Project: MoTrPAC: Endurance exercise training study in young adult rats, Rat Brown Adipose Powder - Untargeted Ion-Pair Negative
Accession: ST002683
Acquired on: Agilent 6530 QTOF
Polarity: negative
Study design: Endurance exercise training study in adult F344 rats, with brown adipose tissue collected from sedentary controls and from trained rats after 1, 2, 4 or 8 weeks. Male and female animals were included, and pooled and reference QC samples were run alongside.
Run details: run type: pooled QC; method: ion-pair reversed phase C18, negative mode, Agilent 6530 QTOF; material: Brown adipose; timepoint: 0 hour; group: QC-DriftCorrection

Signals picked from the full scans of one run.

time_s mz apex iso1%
410 354.953 2.4e3 -
410 768.961 2.3e3 -
410 459.002 2.2e3 -
411 367.054 1.2e4 -
411 349.081 9.4e3 -
411 263.007 9.4e3 -
411 379.038 9.2e3 -
411 305.055 7.6e3 -
411 395.004 6.8e3 -
411 439.029 6.5e3 -
411 543.077 6.4e3 -
411 318.076 6.3e3 -
411 218.981 5.8e3 -
411 457.003 5.7e3 -
411 445.048 5.2e3 -
411 185.043 4.9e3 -
411 611.042 4.6e3 -
411 369.050 4.6e3 -
411 355.098 4.5e3 -
411 499.051 4.0e3 -
411 493.084 3.2e3 -
411 561.050 3.2e3 -
411 583.031 3.2e3 -
411 319.017 2.9e3 -
411 323.028 2.7e3 -
411 455.025 2.2e3 -
412 261.029 8.8e3 -
412 387.058 4.8e3 -
412 300.984 3.6e3 -
412 565.057 3.4e3 -
412 220.977 3.3e3 -
412 401.021 3.3e3 -
412 477.008 3.2e3 -
412 513.014 3.0e3 -
412 844.097 2.9e3 -
412 425.030 2.7e3 -
412 521.031 2.4e3 -
412 382.983 2.3e3 -
413 448.069 9.2e3 -
413 189.040 7.9e3 -
413 454.087 7.2e3 -
413 694.066 6.1e3 -
413 344.030 5.6e3 -
413 866.079 5.5e3 73
413 688.049 3.4e3 -
413 995.130 3.0e3 -
413 534.009 2.8e3 -
413 792.043 2.7e3 -
413 888.060 2.6e3 -
413 716.047 2.6e3 -
413 760.101 2.2e3 -
413 1061.078 2.2e3 -
414 516.037 1.1e4 -
414 566.105 9.8e3 23
414 829.135 8.0e3 37
414 1001.147 5.5e3 55
414 823.119 5.1e3 -
414 845.101 4.6e3 -
414 160.843 4.6e3 -
414 733.115 4.1e3 -
414 1017.112 4.0e3 -
414 927.110 3.9e3 -
414 1001.919 3.8e3 -
414 530.074 3.7e3 -
414 1023.129 3.7e3 -
414 595.041 3.7e3 -
414 441.999 3.6e3 -
414 999.918 3.6e3 -
414 620.027 3.6e3 -
414 924.106 3.5e3 -
414 348.055 3.4e3 -
414 902.123 3.3e3 -
414 980.167 3.3e3 -
414 301.967 3.3e3 -
414 1037.194 3.2e3 -
414 363.991 3.0e3 -
414 1039.095 3.0e3 -
414 288.066 2.9e3 -
414 801.125 2.7e3 -
414 274.911 2.5e3 -
414 555.991 2.4e3 -
415 651.106 1.2e4 23
415 132.923 1.1e4 -
415 657.121 1.0e4 32
415 486.045 9.6e3 21
415 361.996 7.3e3 -
415 180.842 6.9e3 -
415 178.844 6.8e3 -
415 598.045 6.7e3 -
415 346.057 5.5e3 -
415 115.921 5.3e3 -
415 409.983 4.8e3 -
415 629.113 4.6e3 -
415 476.075 4.4e3 -
415 669.077 4.3e3 53
415 752.094 4.3e3 -
415 964.206 4.2e3 -
415 191.019 4.0e3 -
415 338.065 3.9e3 -
415 588.086 3.6e3 -
415 1059.174 3.3e3 -
415 143.046 3.1e3 -
415 755.097 3.1e3 -
415 958.185 2.9e3 -
415 679.103 2.8e3 -
415 254.077 2.4e3 -
416 410.060 1.0e4 18
416 350.039 9.2e3 21
416 495.082 9.2e3 -
416 427.983 5.7e3 -
416 448.016 5.2e3 -
416 508.027 4.7e3 -
416 338.030 3.4e3 -
416 265.943 3.4e3 -
416 383.978 3.1e3 -
416 413.035 2.6e3 -
416 248.021 2.4e3 -
416 433.958 2.2e3 -
417 360.012 6.0e3 -
417 432.979 5.7e3 -
417 391.053 3.3e3 -
417 494.043 3.2e3 -
417 424.028 2.6e3 -
418 440.051 6.9e3 -
418 462.032 5.2e3 -
418 382.050 4.0e3 -
418 385.024 2.6e3 -
418 176.936 2.4e3 -
418 617.185 2.4e3 -
419 366.025 5.1e3 -
419 390.932 3.7e3 -
419 255.984 3.4e3 -
419 399.976 3.0e3 -
419 482.114 2.6e3 -
419 460.133 2.6e3 -
419 569.204 2.4e3 -
420 290.959 9.3e3 -
420 110.985 6.6e3 -
420 310.101 5.8e3 -
420 356.994 5.3e3 -
420 304.981 5.3e3 -
420 424.936 3.8e3 -
420 392.105 2.7e3 -
421 296.973 5.7e3 -
421 446.096 3.2e3 -
421 308.929 3.1e3 -
421 402.959 2.9e3 -
421 536.961 2.3e3 -
421 192.988 2.3e3 -
422 372.961 5.9e3 -
422 454.962 4.4e3 -
422 392.966 4.0e3 -
422 378.976 3.0e3 -
422 134.895 2.7e3 -
422 362.988 2.6e3 -
422 294.936 2.3e3 -
423 350.108 2.5e3 -
423 460.967 2.4e3 -
424 416.980 4.7e3 -
424 438.991 4.5e3 -
424 100.933 3.9e3 -
424 456.995 3.7e3 -
424 410.930 3.5e3 -
424 117.928 3.0e3 -
424 520.994 2.7e3 -
424 472.936 2.7e3 -
424 301.971 2.5e3 -
425 358.947 6.0e3 -
425 229.012 5.3e3 -
425 282.958 5.3e3 -
425 514.980 3.8e3 -
425 368.153 2.7e3 -
425 200.955 2.4e3 -
425 388.933 2.3e3 -
425 394.955 2.3e3 -
426 146.966 1.2e4 -
426 61.989 1.1e4 -
426 276.941 6.8e3 -
426 474.965 4.6e3 -
426 311.014 3.7e3 -
426 598.956 3.2e3 -
426 242.965 3.2e3 -
426 540.975 2.9e3 -
426 490.981 2.7e3 -
426 326.981 2.2e3 -
426 383.984 2.2e3 -
427 340.996 9.7e3 -
427 463.011 7.6e3 -
427 387.025 6.5e3 -
427 498.983 5.9e3 -
427 434.951 4.8e3 28
427 516.955 4.6e3 32
427 236.948 3.4e3 -
427 522.962 3.2e3 -
427 223.020 3.2e3 -
427 219.979 2.9e3 -
427 364.960 2.6e3 -
427 408.983 2.4e3 -
427 562.977 2.3e3 -
427 328.996 2.2e3 -
